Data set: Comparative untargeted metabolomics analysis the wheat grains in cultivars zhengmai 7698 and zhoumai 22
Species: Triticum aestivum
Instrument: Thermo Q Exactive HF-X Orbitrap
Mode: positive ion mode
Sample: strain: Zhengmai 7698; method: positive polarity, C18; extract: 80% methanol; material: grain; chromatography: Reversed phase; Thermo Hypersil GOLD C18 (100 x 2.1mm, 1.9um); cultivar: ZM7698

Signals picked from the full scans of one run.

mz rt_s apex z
127.039 10 6.0e6 -
127.039 11 5.8e6 -
127.039 15 5.8e6 -
107.049 18 3.8e6 -
107.049 21 3.8e6 -
117.091 27 3.5e6 -
113.024 31 1.3e7 -
136.062 31 9.1e6 -
107.050 31 6.5e6 -
183.066 31 3.9e6 -
121.987 31 2.7e7 -
143.034 31 2.6e7 1
134.959 31 2.3e7 -
280.927 31 1.5e7 -
248.901 31 1.5e7 -
165.985 31 1.4e7 -
295.928 31 1.3e7 -
191.118 31 1.3e7 1
123.983 31 1.3e7 -
104.107 31 1.2e7 -
193.001 31 1.1e7 -
197.011 31 9.9e6 -
118.964 31 8.9e6 -
199.012 31 8.5e6 -
207.113 31 8.3e6 1
136.954 31 8.3e6 -
182.996 31 8.2e6 -
261.919 31 7.6e6 -
336.931 31 7.5e6 -
281.912 31 7.4e6 -
170.978 31 6.5e6 -
106.964 31 6.2e6 -
260.921 31 5.7e6 -
322.916 31 5.5e6 -
194.996 31 5.0e6 -
322.952 31 5.0e6 -
103.979 31 4.5e6 -
266.910 31 4.2e6 -
124.973 31 4.0e6 -
165.021 31 3.4e6 -
153.005 32 8.4e6 -
163.028 32 6.9e6 -
201.007 32 4.8e6 -
131.002 32 4.4e6 -
293.935 32 4.2e6 -
265.940 32 3.8e6 -
279.039 32 3.6e6 -
103.007 32 3.4e6 -
133.035 32 2.7e7 1
246.944 32 2.1e7 -
175.028 32 1.8e7 -
125.039 32 1.8e7 -
167.023 32 1.6e7 -
181.039 32 1.5e7 -
102.971 32 1.3e7 -
248.938 32 1.3e7 -
177.044 32 1.3e7 -
261.160 32 1.1e7 1
185.042 32 1.0e7 -
278.971 32 8.4e6 -
127.035 32 7.4e6 -
139.055 32 6.6e6 -
219.113 32 6.6e6 1
247.013 32 6.5e6 -
214.918 32 6.5e6 -
136.004 32 6.4e6 -
235.144 32 5.6e6 -
264.955 32 5.3e6 -
243.111 32 5.0e6 -
161.012 32 4.7e6 -
234.922 32 4.6e6 -
232.929 32 4.0e6 -
158.997 32 3.8e6 -
200.984 32 3.7e6 -
219.018 32 3.6e6 -
265.023 32 3.5e6 -
159.050 32 3.5e6 -
216.912 32 4.8e6 -
203.053 32 4.2e6 -
227.116 32 3.7e6 -
304.261 33 2.2e7 1
758.570 33 7.8e6 -
310.311 33 5.3e6 -
366.232 33 5.2e6 -
320.235 33 4.2e6 -
332.293 33 3.7e6 -
306.279 33 3.7e6 1
280.264 33 3.4e6 -
302.246 33 3.4e6 -
256.264 33 4.0e6 -
294.920 33 3.7e6 -
196.003 34 2.1e7 1
173.029 34 1.5e7 1
205.134 34 2.7e7 1
181.050 34 7.4e6 1
115.039 34 4.8e6 -
168.008 34 4.1e6 -
161.981 34 3.6e6 -
150.969 35 2.7e7 1
145.050 36 1.8e7 -
